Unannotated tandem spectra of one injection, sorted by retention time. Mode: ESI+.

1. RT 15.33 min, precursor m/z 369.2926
#m/e,Relative
110.0597,137
117.9719,156
128.1597,172
132.9972,194
134.0647,192
143.0706,137
144.0007,161
151.0779,131
158.1016,142
175.0401,129
197.0653,167
200.0885,137
232.0854,151
281.2504,140
302.2000,175
324.3393,999
325.3423,627
332.2193,131

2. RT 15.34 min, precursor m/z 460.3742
#m/e,Relative
97.1079,44
107.0710,29
111.1137,31
129.9850,38
133.0825,32
182.0723,44
199.0986,46
210.1069,43
247.2615,29
248.1888,30
302.2460,162
304.0831,29
323.1206,34
337.2623,43
443.2961,33
457.3443,73
458.2784,195
458.3521,999

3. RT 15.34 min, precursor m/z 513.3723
#m/e,Relative
133.0874,44
169.1908,28
256.2704,55
283.2568,21
511.3933,931
513.3777,999

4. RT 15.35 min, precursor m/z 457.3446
#m/e,Relative
118.9896,8
129.9867,9
151.0312,15
175.1028,9
219.1827,9
256.2751,8
258.0029,10
259.0556,9
302.1626,8
318.2427,13
319.2449,8
320.2561,16
321.2571,9
343.1797,10
415.3315,9
455.3220,24
455.3772,39
457.3488,999

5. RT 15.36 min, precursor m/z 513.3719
#m/e,Relative
133.0835,23
283.2658,16
511.3956,540
513.3776,999

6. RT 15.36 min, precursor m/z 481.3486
#m/e,Relative
116.0518,88
119.0837,92
170.1296,62
172.1194,97
174.1226,54
174.1494,64
200.1991,59
217.0872,58
228.2461,83
229.0664,64
277.2110,84
313.1521,67
323.1274,55
378.9884,54
384.0724,59
478.7949,53
479.3227,53
481.3547,999

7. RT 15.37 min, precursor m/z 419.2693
#m/e,Relative
104.0612,36
119.0829,61
142.0570,30
148.1309,28
167.9935,26
179.1387,31
184.8919,27
198.0470,31
204.0653,29
291.1079,44
293.1266,75
303.2550,28
349.1908,45
350.2464,29
417.2823,417
417.4560,41
417.4822,29
419.2733,999

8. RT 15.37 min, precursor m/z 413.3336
#m/e,Relative
95.0858,135
97.1055,109
98.1087,96
119.0848,167
125.0613,117
129.9867,151
132.1104,122
135.1192,100
143.8619,122
151.9665,167
217.1076,105
269.0365,96
285.1375,96
306.2599,100
323.3366,120
343.2165,98
411.3416,999
411.4329,103

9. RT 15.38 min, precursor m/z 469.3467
#m/e,Relative
116.0533,67
133.0841,31
172.1138,107
467.3688,895
469.3485,999

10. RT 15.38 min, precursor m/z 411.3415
#m/e,Relative
95.0877,317
116.0473,304
122.0557,331
123.1136,338
129.9853,284
161.0149,290
187.1386,304
199.0001,331
204.1853,338
214.2199,290
240.0482,331
242.2457,412
298.2090,999
299.2223,445
346.1697,344
371.1639,317
408.2551,284
409.2607,290

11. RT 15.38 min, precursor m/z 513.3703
#m/e,Relative
129.9897,23
133.0861,34
218.0717,26
256.2639,60
283.2632,23
283.2792,25
511.3951,999

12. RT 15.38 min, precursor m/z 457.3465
#m/e,Relative
111.0250,8
115.9649,7
118.9685,38
153.0433,8
167.1195,9
175.0991,9
181.0781,7
200.2012,8
302.2437,20
320.2854,15
327.1019,7
329.0925,9
331.1268,13
383.1409,11
455.3747,90
455.4147,23
455.4624,17
457.3480,999

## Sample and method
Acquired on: compact
Sample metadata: method: LC-MS/MS, Bruker compact; run type: blank
Project: 20200304 WT laeA P.solitum extracts
Accession: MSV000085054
